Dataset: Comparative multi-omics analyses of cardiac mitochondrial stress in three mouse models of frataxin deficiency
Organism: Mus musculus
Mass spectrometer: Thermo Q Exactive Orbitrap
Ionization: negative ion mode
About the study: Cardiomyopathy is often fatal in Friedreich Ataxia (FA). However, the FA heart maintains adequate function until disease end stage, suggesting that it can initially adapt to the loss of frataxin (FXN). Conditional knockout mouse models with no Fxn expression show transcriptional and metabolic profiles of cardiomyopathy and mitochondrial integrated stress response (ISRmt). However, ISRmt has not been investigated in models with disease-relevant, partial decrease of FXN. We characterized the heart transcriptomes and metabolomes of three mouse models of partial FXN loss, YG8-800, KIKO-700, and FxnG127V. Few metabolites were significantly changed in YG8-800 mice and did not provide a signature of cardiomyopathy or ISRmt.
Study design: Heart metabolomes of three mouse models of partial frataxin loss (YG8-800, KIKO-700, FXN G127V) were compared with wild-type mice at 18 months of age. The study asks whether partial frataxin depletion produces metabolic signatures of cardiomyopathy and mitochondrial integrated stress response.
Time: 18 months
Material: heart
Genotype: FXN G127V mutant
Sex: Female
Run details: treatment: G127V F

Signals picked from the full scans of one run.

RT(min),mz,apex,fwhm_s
14.25,325.071,6.5e4,16
14.25,298.931,3.6e4,29
14.25,198.918,3.6e4,51
14.25,239.962,2.2e4,13
14.25,181.009,1.7e4,29
14.25,187.010,1.6e4,16
14.25,276.941,1.5e4,16
14.25,199.097,1.3e4,16
14.25,159.041,1.3e4,11
14.27,217.980,6.2e4,17
14.27,189.124,3.9e4,19
14.27,283.028,2.0e4,29
14.27,166.054,1.6e4,24
14.27,117.929,1.4e4,28
14.27,138.067,1.3e4,16
14.30,311.049,3.3e4,13
14.30,192.103,1.3e4,15
14.30,144.992,1.3e4,25
14.32,387.045,6.8e4,13
14.32,388.993,3.0e4,12
14.32,110.001,1.7e4,19
14.32,140.072,1.6e4,25
14.34,210.972,2.4e4,13
14.34,272.883,1.8e4,20
14.34,127.076,1.6e4,212
14.34,231.006,1.4e4,13
14.34,579.143,1.4e4,5
14.36,247.057,9.9e4,12
14.36,98.967,3.7e4,65
14.36,177.032,3.2e4,269
14.36,395.088,3.0e4,19
14.36,195.906,2.8e4,28
14.36,168.005,1.6e4,17
14.36,175.040,1.4e4,12
14.36,191.010,1.3e4,28
14.36,129.970,1.3e4,13
14.38,229.046,2.5e4,13
14.38,546.074,2.2e4,13
14.38,197.057,1.9e4,240
14.38,214.981,1.8e4,21
14.41,457.050,3.6e4,7
14.41,351.057,3.4e4,11
14.41,183.507,2.6e4,13
14.41,135.895,1.4e4,52
14.43,388.008,1.2e5,17
14.43,485.986,2.2e4,7
14.43,354.061,2.1e4,25
14.43,153.067,1.9e4,281
14.43,119.031,1.5e4,49
14.45,168.981,6.1e4,21
14.45,744.083,5.9e4,16
14.45,261.007,1.9e4,33
14.45,163.061,1.7e4,243
14.45,112.012,1.5e4,28
14.47,266.900,2.3e4,13
14.49,174.937,1.4e5,21
14.49,282.953,8.2e4,16
14.49,176.926,6.8e4,12
14.49,183.011,4.3e4,17
14.49,733.060,2.4e4,13
14.49,304.982,2.2e4,13
14.49,268.974,2.2e4,16
14.49,205.025,1.6e4,164
14.49,157.033,1.3e4,21
14.51,463.993,1.6e5,13
14.51,485.974,6.6e4,13
14.51,150.001,3.7e4,21
14.51,320.977,2.1e4,10
14.51,119.039,1.9e4,82
14.54,121.031,1.0e5,274
14.54,372.040,5.1e4,16
14.54,288.987,4.6e4,17
14.54,254.904,2.4e4,17
14.54,303.003,2.4e4,9
14.54,148.015,2.2e4,88
14.54,507.956,1.8e4,7
14.54,119.025,1.7e4,25
14.54,118.005,1.3e4,38
14.56,302.966,1.3e5,14
14.56,195.927,9.5e4,12
14.56,176.917,4.2e4,13
14.56,187.025,3.4e4,17
14.56,583.942,3.2e4,10
14.56,314.877,3.1e4,10
14.56,96.957,2.4e4,16
14.56,106.041,1.8e4,230
14.56,100.012,1.6e4,57
14.56,164.994,1.5e4,18
14.56,173.056,1.3e4,10
14.58,131.082,1.4e5,21
14.58,196.885,1.0e5,16
14.58,232.010,6.6e4,18
14.58,336.858,5.4e4,12
14.58,433.983,4.3e4,12
14.58,254.949,3.2e4,17
14.58,464.996,1.7e4,7
14.58,284.267,1.4e4,15
14.60,604.069,4.0e4,17
14.60,218.905,3.4e4,16
14.60,167.504,3.3e4,16
14.60,97.959,3.0e4,14
14.60,135.020,2.7e4,180
14.60,259.839,2.5e4,9
14.60,232.883,1.6e4,5
14.60,122.036,1.5e4,20
14.62,178.963,6.2e4,20
14.62,200.945,5.3e4,21
14.62,218.944,3.4e4,16
14.62,238.891,3.1e4,14
14.62,275.017,1.8e4,17
14.62,198.077,1.3e4,12
14.65,216.919,1.1e5,22
14.65,442.017,6.5e4,25
14.65,118.942,4.7e4,20
14.65,388.065,4.2e4,17
14.65,336.868,4.0e4,17
14.65,314.896,2.9e4,25
14.65,200.961,2.4e4,70
14.65,455.964,2.2e4,8
14.65,357.998,2.2e4,20
14.65,314.886,1.9e4,13
14.65,144.981,1.6e4,95
14.67,336.878,2.3e4,18
14.67,252.915,2.3e4,17
14.67,192.103,1.2e4,15
14.69,254.982,1.1e5,23
14.69,160.025,1.9e4,24
14.71,230.997,1.5e5,15
14.71,270.925,3.6e4,20
14.71,150.001,3.2e4,5
14.71,238.901,3.1e4,21
14.71,246.992,2.5e4,19
14.71,112.987,2.4e4,17
14.71,122.061,1.5e4,8
14.71,97.041,1.3e4,13
14.73,119.025,1.8e4,17
14.73,343.050,1.8e4,11
14.76,159.114,1.0e5,23
14.76,195.906,2.0e4,9
14.78,216.928,6.5e4,90
14.78,325.071,6.4e4,12
14.78,174.947,2.5e4,23
14.78,328.925,1.7e4,16
14.78,250.948,1.3e4,15
14.78,209.057,1.2e4,37
14.80,199.097,1.6e4,73
14.80,157.033,1.5e4,21
14.80,336.887,1.4e4,12
14.82,150.001,3.6e4,29
14.82,314.905,2.0e4,28
14.82,237.098,1.8e4,248
14.82,131.054,1.6e4,29
14.82,193.050,1.4e4,29
14.85,128.040,2.1e4,41
14.85,198.959,2.1e4,163
14.85,105.038,2.1e4,227
14.85,180.041,1.7e4,109
14.85,121.004,1.6e4,28
14.87,132.057,1.9e4,30
14.87,199.001,1.4e4,11
14.89,200.056,1.4e4,61
14.91,482.961,3.0e4,28
14.91,191.088,3.0e4,29
14.91,158.950,1.8e4,45
14.91,276.941,1.6e4,13
14.91,170.082,1.5e4,24
14.91,141.067,1.4e4,20
14.93,137.044,1.4e4,20
14.93,213.150,1.3e4,7
14.96,191.034,3.6e4,38
14.96,183.041,1.3e4,37
14.96,122.036,1.3e4,18
14.98,273.010,1.4e5,18
14.98,360.970,6.2e4,58
14.98,168.999,4.0e4,20
14.98,332.960,3.3e4,20
14.98,125.047,1.9e4,41
15.00,213.002,1.1e5,18
15.00,310.978,8.4e4,18
15.00,293.997,8.3e4,20
15.00,288.988,4.8e4,17
15.00,203.023,4.3e4,270
15.00,310.965,3.7e4,21
15.00,202.026,3.7e4,280
15.00,273.022,3.0e4,18
15.00,177.048,2.9e4,91
15.00,332.948,2.1e4,14
15.00,275.008,2.0e4,22
15.00,194.027,2.0e4,17
15.00,216.020,1.9e4,16
15.00,203.046,1.5e4,21
15.00,136.051,1.5e4,17
15.00,206.046,1.4e4,29
15.00,241.217,1.4e4,11
15.02,85.029,1.2e5,25
15.02,217.016,8.2e4,20
15.02,232.988,3.1e4,22
15.02,193.035,1.4e4,16
15.02,97.041,1.3e4,13
15.02,184.954,1.3e4,9
15.04,372.970,3.2e4,26
15.04,274.012,2.2e4,18
15.04,239.140,1.7e4,37
15.04,198.077,1.4e4,20
15.04,129.970,1.3e4,15
15.07,114.936,6.3e4,27
15.07,130.023,5.8e4,34
15.07,405.028,4.2e4,13
15.07,339.992,4.1e4,29
15.07,218.006,3.8e4,255
15.07,165.055,2.4e4,230
15.07,204.030,2.2e4,170
15.07,145.041,1.9e4,238
15.07,552.998,1.8e4,12
15.07,137.072,1.4e4,10
15.09,112.012,5.2e4,30
15.09,191.091,3.8e4,20
15.09,181.050,2.5e4,156
15.09,119.024,2.0e4,53
15.09,295.995,1.9e4,11
15.09,152.072,1.8e4,209
15.09,290.945,1.6e4,13
15.09,125.900,1.4e4,12
15.09,208.054,1.4e4,7
15.11,149.036,2.2e4,284
15.11,108.996,1.8e4,174
15.11,327.114,1.5e4,40
15.11,189.040,1.3e4,36
15.13,304.188,9.3e4,22
15.13,230.151,3.9e4,26
15.13,312.955,2.4e4,20
15.13,458.948,2.3e4,32
15.13,340.993,1.5e4,18
15.13,284.267,1.5e4,17
15.15,304.061,3.5e4,17
15.15,133.041,2.6e4,261
15.15,191.046,2.0e4,38
15.15,157.014,1.8e4,5
15.15,148.015,1.8e4,148
15.15,213.186,1.3e4,9
15.17,144.992,1.3e4,24
15.17,186.077,1.2e4,24
15.20,196.025,1.4e4,19
15.20,117.015,1.4e4,113
15.22,175.025,6.0e4,17
15.22,276.940,1.5e4,39
15.22,136.015,1.2e4,23
15.24,154.026,3.9e4,139
15.24,118.030,1.9e4,179
15.24,190.951,1.6e4,9
15.24,186.041,1.5e4,35
15.24,241.035,1.3e4,9
15.26,193.062,1.6e4,37
15.29,422.087,7.2e4,15
15.29,165.041,1.3e4,31
15.31,150.001,3.2e4,11
15.31,128.040,2.0e4,41
15.31,244.985,1.4e4,16
15.31,250.145,1.4e4,36
15.31,125.900,1.3e4,20
15.33,120.035,3.4e4,232
15.33,132.057,1.6e4,21
15.33,121.004,1.4e4,45
15.33,97.041,1.3e4,27
15.37,484.048,5.0e4,16
15.37,358.942,1.4e4,32
15.37,205.071,1.4e4,55
15.37,201.077,1.3e4,17
15.37,253.093,1.3e4,46
15.40,132.982,2.3e4,170
15.42,381.009,1.8e4,36
15.44,298.931,2.5e4,32
15.46,154.965,6.6e4,24
15.46,104.043,2.0e4,243
15.49,238.981,1.8e4,155
15.51,156.925,1.5e4,39
15.51,209.057,1.2e4,11
15.53,323.146,3.8e4,20
15.55,191.029,2.4e4,12
15.55,114.030,2.1e4,36
15.55,117.024,1.3e4,28
15.58,270.102,6.1e4,289
15.58,119.039,1.8e4,119
15.58,394.906,1.8e4,17
15.60,119.025,1.7e4,61
15.62,116.983,3.5e4,35
15.62,196.025,1.4e4,20
15.62,109.000,1.3e4,59
15.64,154.928,4.0e4,130
15.64,181.947,1.9e4,107
15.67,177.048,2.8e4,147
15.67,128.040,2.2e4,99
15.67,314.905,1.8e4,48
15.67,336.887,1.5e4,12
15.67,261.017,1.3e4,21
15.69,132.868,1.6e4,35
15.71,114.936,5.6e4,21
15.71,230.076,1.8e4,21
15.71,89.046,1.8e4,159
15.71,154.034,1.4e4,16
15.71,144.992,1.4e4,24
15.71,209.030,1.3e4,16
15.71,159.041,1.2e4,28
15.73,150.001,2.8e4,8
15.73,347.060,2.2e4,27
15.73,180.041,1.9e4,122
15.73,170.997,1.5e4,19
15.75,203.057,3.6e4,28
15.75,208.934,2.3e4,63
15.78,135.045,1.0e5,542
15.78,227.101,9.6e4,25
15.78,265.057,6.8e4,24
15.78,303.088,2.3e4,25
15.78,287.110,2.1e4,25
15.78,313.186,1.9e4,21
15.78,385.015,1.6e4,20
15.78,385.090,1.4e4,21
15.80,156.005,5.3e4,99
15.80,168.005,2.2e4,132
15.80,146.095,1.7e4,17
15.80,119.031,1.6e4,138
15.80,125.900,1.6e4,27
15.80,309.104,1.5e4,16
15.80,129.970,1.4e4,23
15.80,193.035,1.3e4,32
15.80,89.003,1.3e4,9
15.80,253.093,1.2e4,24
15.82,137.986,1.9e4,45
15.82,580.030,1.6e4,12
15.82,148.044,1.5e4,73
15.82,336.887,1.3e4,13
15.82,200.056,1.2e4,17
15.84,150.001,2.7e4,27
15.84,137.072,1.3e4,15
15.86,289.010,5.0e4,15
15.86,125.061,1.8e4,39
15.86,402.995,1.6e4,12
15.86,160.892,1.4e4,16
15.86,156.895,1.4e4,16
15.86,276.109,1.3e4,9
15.89,579.026,9.1e4,16
15.89,601.009,2.2e4,17
15.89,237.871,2.2e4,43
15.89,239.140,2.0e4,126
15.89,162.893,1.8e4,36
15.89,156.001,1.6e4,208
15.89,120.045,1.4e4,80
15.89,141.067,1.3e4,9
15.91,114.030,1.7e4,9
15.91,166.994,1.3e4,15
15.93,173.009,1.0e5,19
15.93,234.872,1.9e4,31
15.95,237.124,3.4e4,250
15.95,118.041,2.9e4,289
15.98,258.992,4.5e4,23
15.98,240.871,3.0e4,31
15.98,238.870,2.1e4,41
15.98,144.981,1.7e4,128
15.98,241.217,1.5e4,136
15.98,236.870,1.4e4,19
15.98,192.103,1.3e4,108
16.00,242.873,1.3e4,11
16.00,201.077,1.3e4,7
16.02,171.030,1.9e4,225
16.02,195.041,1.7e4,185
16.02,239.871,1.3e4,19
16.02,83.014,1.3e4,7
16.02,163.999,1.3e4,7
16.09,177.034,2.7e4,81
16.09,284.267,1.4e4,16
16.11,169.025,2.0e4,254
16.11,191.046,1.6e4,131
16.11,429.050,1.5e4,13
16.13,209.057,1.3e4,37
16.15,135.031,2.3e4,25
16.15,146.013,1.8e4,184
16.18,119.025,1.8e4,23
16.18,128.072,1.4e4,59
16.20,170.082,1.7e4,148
16.20,121.004,1.4e4,24
16.22,98.967,3.8e4,185
16.22,235.953,2.3e4,73
16.24,177.032,3.5e4,140
16.24,172.958,2.7e4,119
16.24,186.041,1.5e4,31
16.26,176.981,1.4e4,24
16.26,276.941,1.4e4,29
16.26,175.061,1.3e4,12
16.26,83.014,1.3e4,12
16.29,231.063,2.4e4,23
16.29,174.102,1.7e4,17
16.29,198.077,1.3e4,27
16.29,231.087,1.3e4,29
16.31,293.063,3.7e4,27
16.31,337.110,2.4e4,27
16.31,209.081,2.2e4,28
16.31,331.093,1.9e4,17
16.31,166.054,1.7e4,163
16.31,200.056,1.4e4,92
16.31,165.041,1.3e4,28
